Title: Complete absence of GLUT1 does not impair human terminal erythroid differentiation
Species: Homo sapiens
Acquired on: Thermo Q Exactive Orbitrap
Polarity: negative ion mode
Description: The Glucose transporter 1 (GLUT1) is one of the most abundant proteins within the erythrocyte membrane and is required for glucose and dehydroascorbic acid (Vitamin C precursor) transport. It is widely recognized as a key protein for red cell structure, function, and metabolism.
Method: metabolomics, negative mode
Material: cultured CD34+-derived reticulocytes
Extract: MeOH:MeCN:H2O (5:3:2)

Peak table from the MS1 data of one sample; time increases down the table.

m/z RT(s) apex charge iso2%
432.894 45 1.1e4 - -
398.930 45 8.9e3 - -
199.069 45 8.3e3 - -
414.904 45 7.7e3 - -
500.881 45 7.3e3 - -
618.866 45 7.0e3 - -
634.840 45 6.6e3 - -
448.869 45 6.2e3 - -
229.059 45 5.7e3 - -
354.880 45 5.7e3 - -
516.857 45 5.4e3 - -
484.907 45 5.2e3 - -
246.981 45 4.0e3 - -
250.955 45 2.6e4 - -
302.969 45 2.1e4 - -
212.920 45 1.5e4 - -
296.882 45 1.4e4 - -
536.863 45 1.4e4 - -
484.870 45 1.2e4 - -
566.873 45 1.2e4 - -
582.847 45 1.2e4 - -
500.844 45 1.0e4 - -
249.964 45 9.1e3 - -
704.786 45 8.6e3 - -
566.852 45 8.5e3 - -
330.943 45 8.3e3 - -
482.891 45 8.3e3 - -
604.850 45 7.6e3 - -
582.826 45 7.5e3 - -
688.812 45 7.2e3 - -
502.840 45 6.3e3 - -
340.864 45 5.3e3 - -
538.859 45 3.8e3 - -
606.809 46 1.0e4 - -
270.880 46 1.0e4 - -
466.917 46 6.0e3 - -
690.770 46 5.2e3 - -
516.818 46 5.1e3 - -
380.882 46 4.6e3 - -
473.001 46 4.2e3 - -
